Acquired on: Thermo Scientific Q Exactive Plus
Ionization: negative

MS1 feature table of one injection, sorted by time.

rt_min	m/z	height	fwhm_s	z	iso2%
17.45	107.036	1.3e5	2	-	-
17.45	83.025	9.2e4	2	-	-
17.49	151.997	1.8e5	6	-	-
17.49	101.981	1.4e5	11	-	-
17.49	80.012	1.2e5	16	1	-
17.51	653.548	8.6e5	9	1	11
17.53	116.921	1.2e5	4	-	-
17.54	90.010	9.7e4	2	-	-
17.55	151.997	2.2e5	2	-	-
17.56	84.991	7.3e5	9	-	-
17.56	84.009	6.7e5	2	-	-
17.58	106.041	7.3e5	5	-	-
17.58	151.997	2.3e5	2	-	-
17.60	84.009	8.6e5	5	-	-
17.62	116.921	1.5e5	7	-	-
17.65	145.984	9.7e4	30	-	-
17.66	405.005	1.3e5	29	1	-
17.67	84.009	1.0e6	5	-	-
17.67	298.006	3.0e5	30	1	2
17.67	196.037	2.1e5	5	1	-
17.68	84.991	6.8e5	4	-	-
17.68	89.025	9.1e4	19	-	-
17.69	106.041	1.0e6	2	-	-
17.69	84.991	6.2e5	2	-	-
17.69	151.997	2.4e5	3	-	-
17.72	84.009	9.0e5	2	-	-
17.72	106.041	7.6e5	2	-	-
17.72	90.010	9.7e4	2	-	-
17.73	116.921	1.6e5	5	-	-
17.74	84.991	6.1e5	2	-	-
17.76	169.026	2.7e5	29	-	-
17.76	116.921	1.6e5	2	-	-
17.77	712.553	1.5e5	7	1	12
17.78	145.052	1.0e5	3	-	-
17.78	90.010	9.5e4	3	-	-
17.80	151.997	2.2e5	4	-	-
17.81	84.009	9.8e5	2	1	-
17.81	84.991	6.5e5	5	-	-
17.81	116.921	1.6e5	4	-	-
17.84	106.041	6.0e5	2	-	-
17.85	84.009	1.0e6	4	-	-
17.85	151.997	2.3e5	2	-	-
17.87	116.921	1.7e5	3	-	-
17.89	100.934	9.6e5	39	-	-
17.89	116.921	1.7e5	2	-	-
17.90	106.041	9.5e5	2	-	-
17.91	101.934	1.2e5	18	-	-
17.91	131.036	9.9e4	2	-	-
17.91	90.010	9.7e4	4	-	-
17.92	116.921	1.8e5	2	-	-
17.93	144.924	8.5e5	32	-	-
17.95	84.009	9.3e5	8	-	-
17.95	151.997	2.6e5	6	-	-
17.95	142.968	1.4e5	37	-	-
17.97	106.041	3.4e5	3	1	-
17.98	365.994	1.8e5	29	1	2
17.98	212.990	9.7e4	29	1	-
17.99	326.983	3.3e5	11	1	-
17.99	173.979	3.0e5	28	1	-
17.99	394.970	2.1e5	5	1	-
17.99	258.995	1.9e5	30	1	-
17.99	621.521	1.7e5	4	1	9
17.99	433.981	1.1e5	8	-	-
17.99	241.966	1.0e5	7	-	-
18.00	113.926	2.8e5	3	-	-
18.00	93.009	1.2e5	2	-	-
18.00	96.960	1.1e5	3	-	-
18.00	462.957	1.1e5	4	1	-
18.01	98.939	9.2e5	4	-	-
18.01	141.924	8.5e5	3	-	-
18.01	101.981	7.4e5	2	-	-
18.01	139.945	5.1e5	3	-	-
18.01	142.929	4.4e5	4	-	-
18.01	135.971	4.2e5	5	-	-
18.01	98.949	3.8e5	4	-	-
18.01	312.837	3.8e5	3	-	-
18.01	117.919	2.9e5	4	-	-
18.01	184.935	2.3e5	3	-	-
18.01	582.511	2.3e5	7	1	-
18.01	132.923	2.3e5	3	-	-
18.01	248.973	2.2e5	5	-	-
18.01	109.934	2.2e5	3	-	-
18.01	125.929	2.1e5	3	-	-
18.01	304.962	1.8e5	4	-	-
18.01	118.005	1.8e5	3	-	-
18.01	251.922	1.7e5	4	-	-
18.01	212.937	1.4e5	6	-	-
18.01	100.937	1.3e5	3	-	-
18.01	181.940	1.0e5	3	-	-
18.03	197.963	9.9e5	3	-	-
18.03	135.895	5.8e5	3	-	-
18.03	168.987	5.2e5	4	-	-
18.03	102.932	4.9e5	5	-	-
18.03	229.901	3.5e5	2	-	-
18.03	212.911	2.2e5	3	-	-
18.03	132.900	2.2e5	3	-	-
18.03	265.951	2.1e5	4	-	-
18.03	280.899	2.0e5	3	-	-
18.03	372.949	1.7e5	3	-	-
18.03	110.976	1.6e5	2	-	-
18.03	121.004	1.5e5	3	-	-
18.03	137.892	1.5e5	4	-	-
18.03	599.501	1.3e5	3	-	-
18.03	550.285	1.2e5	4	-	-
18.03	236.974	9.3e4	3	-	-
18.04	339.200	9.8e5	4	1	-
18.04	325.185	9.4e5	4	1	5
18.04	479.284	9.1e5	4	1	-
18.04	293.180	7.5e5	3	1	-
18.04	119.947	7.5e5	2	-	-
18.04	152.978	5.2e5	8	-	-
18.04	311.169	4.7e5	4	1	-
18.04	536.306	2.3e5	4	1	-
18.04	309.174	2.1e5	3	-	-
18.04	121.944	2.1e5	4	-	-
18.04	256.998	1.9e5	4	-	-
18.04	479.320	1.7e5	3	-	-
18.04	495.279	1.5e5	5	1	-
18.04	337.206	1.5e5	3	-	-
18.04	321.211	1.2e5	4	-	-
18.04	122.976	1.1e5	4	-	-
18.05	170.944	8.6e5	4	-	-
18.05	533.292	7.9e5	3	1	-
18.05	287.972	7.9e5	3	-	-
18.05	355.959	7.9e5	3	-	-
18.05	510.882	7.7e5	2	-	-
18.05	151.997	7.4e5	3	-	-
18.05	345.930	5.2e5	5	-	-
18.05	794.533	5.1e5	4	1	-
18.05	277.943	4.5e5	4	-	-
18.05	493.294	4.5e5	4	1	-
18.05	219.984	4.3e5	9	-	-
18.05	423.947	4.3e5	3	-	-
18.05	376.904	4.2e5	2	-	-
18.05	141.968	3.8e5	5	-	-
18.05	491.934	3.4e5	4	-	-
18.05	108.007	3.3e5	3	-	-
18.05	333.938	3.1e5	4	-	-
18.05	220.966	3.0e5	3	-	-
18.05	497.295	2.5e5	6	1	-
18.05	297.153	2.3e5	3	-	-
18.05	601.280	2.2e5	3	1	-
18.05	559.922	1.9e5	4	-	-
18.05	374.201	1.9e5	2	-	-
18.05	493.336	1.7e5	4	1	-
18.05	163.898	1.7e5	4	-	-
18.05	375.209	1.6e5	2	-	-
18.05	365.196	1.6e5	2	-	-
18.05	401.926	1.4e5	4	-	-
18.05	433.346	1.4e5	4	-	-
18.05	714.508	1.4e5	4	1	-
18.05	335.153	1.3e5	2	-	-
18.05	547.271	1.3e5	3	-	-
18.05	760.541	1.2e5	3	1	-
18.05	469.913	1.2e5	4	-	-
18.05	653.301	1.1e5	5	-	-
18.05	393.172	1.1e5	4	-	-
18.05	627.909	1.1e5	3	-	-
18.05	812.542	1.1e5	4	1	-
18.05	407.188	1.1e5	3	-	-
18.05	333.136	1.1e5	2	-	-
18.05	357.878	1.0e5	2	-	-
18.07	299.919	9.5e5	3	1	-
18.07	396.891	8.2e5	2	-	-
18.07	136.863	8.1e5	4	-	-
18.07	796.559	8.0e5	3	1	10
18.07	483.273	6.0e5	6	1	6
18.07	810.575	5.2e5	3	1	-
18.07	509.290	5.0e5	4	1	-
18.07	367.907	4.7e5	3	-	-
18.07	782.543	4.2e5	3	1	-
18.07	467.278	2.8e5	3	1	-
18.07	824.590	2.1e5	2	1	-
18.07	599.321	2.1e5	3	-	-
18.07	677.525	1.8e5	2	-	-
18.07	137.036	1.8e5	4	-	-
18.07	923.560	1.5e5	4	-	-
18.07	690.508	1.5e5	4	1	-
18.07	339.912	1.4e5	2	-	-
18.07	325.907	1.4e5	4	-	-
18.07	549.288	1.3e5	4	-	-
18.07	98.907	1.3e5	5	-	-
18.07	128.960	1.2e5	5	-	-
18.07	129.936	1.1e5	6	-	-
18.07	138.860	1.0e5	4	-	-
18.08	146.924	6.5e5	6	-	-
18.08	326.904	3.3e5	2	-	-
18.08	258.916	3.2e5	3	-	-
18.08	189.932	3.1e5	4	-	-
18.08	362.876	2.7e5	5	1	-
18.08	148.919	2.4e5	6	-	-
18.08	155.874	1.9e5	3	-	-
18.08	158.979	1.6e5	2	-	-
18.08	145.942	1.5e5	5	-	-
18.08	621.438	1.4e5	6	1	-
18.08	257.919	1.4e5	4	-	-
18.09	232.932	2.6e5	11	1	-
18.09	96.960	2.5e5	99	-	-
18.09	90.934	2.3e5	7	-	-
18.09	338.859	1.0e5	14	-	-
18.09	89.926	9.3e4	7	-	-
18.09	340.861	9.1e4	2	-	-
18.11	126.881	6.2e5	5	-	-
18.11	187.942	6.2e5	12	-	-
18.11	170.871	6.0e5	5	-	-
18.11	172.868	4.0e5	5	-	-
18.11	128.878	3.4e5	5	-	-
18.11	390.871	2.7e5	7	1	-
18.11	170.834	1.3e5	3	-	-
18.11	229.938	1.3e5	14	-	-
18.11	299.260	1.2e5	16	-	-
18.12	215.869	8.2e5	5	-	-
18.12	209.834	5.8e5	3	-	-
18.12	125.873	5.5e5	4	-	-
18.12	217.866	5.4e5	5	-	-
18.12	244.851	4.8e5	2	-	-
18.12	246.848	4.4e5	2	-	-
18.12	92.928	4.1e5	3	-	-
18.12	158.847	3.4e5	3	-	-
18.12	127.870	3.2e5	4	-	-
18.12	180.900	3.0e5	11	-	-
18.12	255.823	2.4e5	2	-	-
18.12	257.820	2.3e5	2	-	-
18.12	165.892	2.1e5	10	-	-
18.12	221.903	2.0e5	3	-	-
18.12	161.850	1.7e5	2	-	-
18.12	136.910	1.4e5	10	-	-
18.12	248.845	1.4e5	2	-	-
18.12	182.900	1.2e5	4	-	-
18.13	254.880	1.7e5	9	-	-
18.13	167.889	1.3e5	8	-	-
18.15	89.025	5.3e5	8	-	-
18.15	187.861	4.8e5	8	1	66
18.16	129.976	2.4e5	48	-	-
18.16	168.987	1.6e5	18	-	-
18.17	101.981	3.7e5	13	-	-
18.18	197.964	1.7e5	6	-	-
18.22	206.973	3.1e5	18	1	-
18.22	225.898	2.1e5	18	-	-
18.22	102.949	1.5e5	22	-	-
18.22	197.890	1.2e5	15	-	-
18.23	146.939	7.0e5	22	1	-
18.23	117.929	3.3e5	21	-	-
18.24	114.934	1.5e5	21	-	-
18.24	173.926	2.6e5	18	-	-
18.24	185.950	1.0e5	15	-	-
18.25	212.938	9.5e4	14	-	-
18.25	144.924	2.2e5	20	-	-
18.30	146.966	8.6e5	3	-	-
18.37	146.966	9.4e5	4	-	-
18.40	146.966	9.3e5	3	-	-
18.41	89.025	7.8e5	7	-	-
18.46	89.025	8.0e5	3	-	-
18.48	146.966	1.0e6	3	-	-
18.49	89.025	8.3e5	3	-	-
18.52	89.024	6.8e5	2	-	-
18.57	146.966	9.6e5	8	-	-
18.77	101.024	2.9e5	52	-	-
18.77	117.019	1.6e5	54	-	-
18.80	146.966	8.3e5	15	-	-
18.84	89.024	8.8e5	11	-	-
18.90	96.970	2.3e5	54	-	-
18.92	89.024	8.4e5	3	-	-
18.96	116.929	5.4e5	3	-	-
19.03	96.970	2.3e5	5	-	-
19.05	116.929	4.9e5	2	-	-
19.08	117.019	1.5e5	13	-	-
19.10	89.024	9.2e5	3	-	-
19.16	87.009	1.4e5	64	-	-
19.17	89.024	9.3e5	7	-	-
19.20	96.970	2.3e5	14	-	-
19.22	91.004	1.5e5	79	-	-
19.22	117.019	1.5e5	6	-	-
19.26	89.024	7.9e5	2	-	-
19.29	89.024	9.3e5	4	-	-
19.32	116.929	3.8e5	6	-	-
19.38	96.970	2.2e5	6	-	-
19.39	146.966	4.5e5	34	-	-
19.40	88.988	1.9e5	3	-	-
19.45	89.024	8.4e5	4	-	-
19.46	117.019	1.5e5	12	-	-
19.48	96.970	2.3e5	30	-	-
19.53	87.009	1.4e5	17	-	-
19.53	117.019	1.4e5	2	-	-
19.57	89.024	8.6e5	3	-	-
19.62	88.988	2.8e5	8	-	-
19.62	117.019	1.4e5	4	-	-
19.63	116.929	3.1e5	17	-	-
19.67	89.024	9.2e5	3	-	-
19.70	89.025	8.5e5	4	-	-
19.75	88.988	4.1e5	8	-	-
19.80	89.024	9.0e5	3	-	-
19.81	87.009	1.5e5	21	-	-
19.86	117.019	1.5e5	12	-	-
19.93	89.024	8.8e5	2	-	-
19.97	117.019	1.4e5	2	-	-
